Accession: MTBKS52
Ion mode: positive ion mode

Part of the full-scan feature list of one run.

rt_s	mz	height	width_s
919	495.478	2.1e1	2
919	101.963	2.0e1	3
919	688.675	1.9e1	7
919	614.562	3.9e1	5
919	584.601	2.3e1	7
920	371.103	7.1e1	5
920	145.955	7.0e1	13
920	534.502	6.7e1	11
920	505.259	5.4e1	5
920	562.131	5.4e1	4
920	622.626	4.1e1	5
920	498.509	3.9e1	4
920	551.532	3.2e1	7
920	143.071	2.9e1	18
920	478.438	2.2e1	6
920	590.570	5.4e1	7
920	634.628	4.9e1	5
920	117.963	3.1e1	7
921	510.499	7.0e1	8
921	520.491	6.6e1	14
921	526.534	5.8e1	9
921	586.538	3.8e1	11
921	245.879	3.1e1	7
921	456.457	2.0e1	5
921	546.510	5.5e1	4
921	357.290	2.1e1	5
922	574.538	5.4e1	10
922	532.487	4.5e1	7
922	600.539	3.9e1	3
922	529.254	2.7e1	5
922	156.990	2.3e1	6
922	554.572	5.0e1	6
922	501.383	2.8e1	6
922	471.332	2.3e1	4
922	369.284	1.9e1	5
922	559.387	1.9e1	4
923	186.980	9.1e1	22
923	564.550	8.8e1	16
923	141.959	6.7e1	4
923	512.517	6.2e1	13
923	427.303	5.8e1	10
923	284.914	3.1e1	3
923	658.619	3.1e1	6
923	137.968	2.8e1	7
923	642.600	2.5e1	6
923	507.475	2.1e1	6
923	548.520	8.1e1	24
923	524.519	7.6e1	27
923	546.501	5.5e1	10
923	646.615	4.8e1	6
923	537.530	4.2e1	10
923	480.455	3.5e1	4
923	535.507	2.8e1	6
924	574.526	6.2e1	2
924	520.482	5.4e1	4
924	498.497	5.1e1	9
924	523.506	3.2e1	6
924	634.616	6.8e1	9
924	482.475	4.6e1	5
924	525.531	3.7e1	8
924	635.639	2.9e1	5
924	628.573	2.7e1	7
924	533.497	2.4e1	9
924	529.244	2.3e1	5
924	102.505	2.3e1	4
925	604.575	6.4e1	4
925	582.588	5.7e1	4
925	110.019	4.4e1	20
925	525.515	4.3e1	5
925	593.586	3.9e1	6
925	624.648	3.6e1	6
925	492.459	3.4e1	10
925	556.575	2.6e1	4
925	700.666	2.1e1	5
925	500.517	2.1e1	3
925	620.618	6.4e1	5
925	115.967	4.7e1	16
925	505.251	4.6e1	12
925	664.665	3.4e1	10
925	570.591	2.4e1	4
925	733.445	2.0e1	4
926	494.473	5.5e1	19
926	638.648	3.5e1	6
926	614.559	3.5e1	4
926	325.269	3.0e1	4
926	103.961	2.5e1	4
926	183.967	2.2e1	4
926	186.983	6.0e1	5
926	157.083	5.1e1	6
926	616.592	5.0e1	3
926	647.634	2.1e1	6
927	223.989	7.9e1	14
927	610.621	5.0e1	7
927	537.523	3.9e1	3
927	611.639	3.0e1	6
927	666.671	2.8e1	4
927	117.960	2.1e1	5
927	541.209	2.0e1	4
927	644.613	4.8e1	6
927	532.495	4.5e1	3
927	468.458	2.4e1	4
928	624.640	5.7e1	13
928	586.536	3.5e1	4
928	555.576	3.3e1	6
928	583.603	2.5e1	3
928	570.497	2.3e1	4
928	520.490	5.6e1	5
928	622.636	5.4e1	6
928	482.470	5.1e1	10
928	551.532	3.7e1	4
928	601.556	2.2e1	5
928	519.485	1.9e1	3
929	574.527	6.8e1	4
929	145.955	6.4e1	11
929	518.463	3.9e1	4
929	628.588	3.2e1	3
929	569.586	2.6e1	12
930	572.519	3.2e1	4
930	536.517	9.3e1	15
930	596.614	6.1e1	9
930	579.575	4.3e1	8
930	518.473	3.0e1	5
930	649.652	2.7e1	9
930	114.014	2.7e1	14
930	504.453	2.4e1	9
930	730.421	2.3e1	3
931	546.510	5.6e1	9
931	182.967	9.2e1	7
931	618.594	6.3e1	7
931	648.634	5.7e1	3
931	527.529	3.1e1	6
932	540.548	7.8e1	23
932	512.515	5.4e1	7
932	480.458	4.2e1	5
932	484.488	3.9e1	14
932	483.475	1.9e1	5
932	630.594	5.4e1	10
932	636.642	5.0e1	5
932	644.624	4.1e1	4
932	621.622	3.0e1	4
932	500.519	2.6e1	8
932	678.680	2.6e1	3
932	427.298	2.6e1	4
933	622.625	5.4e1	4
933	532.486	4.5e1	8
933	523.499	3.5e1	10
933	670.620	3.0e1	9
933	647.632	2.3e1	12
933	186.981	6.2e1	16
933	616.577	5.5e1	14
933	520.488	5.4e1	5
933	569.582	3.0e1	3
933	556.484	2.7e1	5
933	647.614	2.5e1	4
933	556.592	2.2e1	5
934	562.532	8.9e1	14
934	534.500	7.9e1	10
934	537.525	4.3e1	5
934	146.981	4.3e1	13
934	698.667	2.2e1	5
934	799.529	6.4e1	6
934	243.884	5.9e1	7
934	634.629	5.8e1	7
934	623.633	3.3e1	5
934	688.679	2.6e1	5
934	284.907	2.0e1	3
934	673.644	2.0e1	3
934	663.454	1.9e1	6
935	568.576	6.6e1	5
935	581.587	4.1e1	11
935	600.557	3.9e1	8
935	589.546	3.4e1	4
935	558.500	3.1e1	3
935	637.649	2.9e1	5
935	141.983	7.4e1	4
935	553.548	5.5e1	6
935	563.540	5.0e1	26
935	478.446	1.9e1	4
936	508.486	7.2e1	39
936	596.611	6.4e1	5
936	498.494	5.9e1	4
936	577.563	4.4e1	3
936	593.275	4.3e1	2
936	628.596	3.5e1	7
936	621.617	2.9e1	6
936	103.959	2.7e1	11
936	572.515	4.2e1	5
936	605.589	3.9e1	7
936	635.635	3.3e1	5
936	609.621	3.3e1	13
936	226.951	2.5e1	5
937	586.543	4.5e1	11
937	541.553	3.9e1	13
937	138.977	3.1e1	6
937	623.623	3.0e1	5
937	601.251	2.1e1	5
937	183.965	2.0e1	3
937	526.537	7.6e1	21
937	574.536	6.7e1	18
937	646.632	5.8e1	14
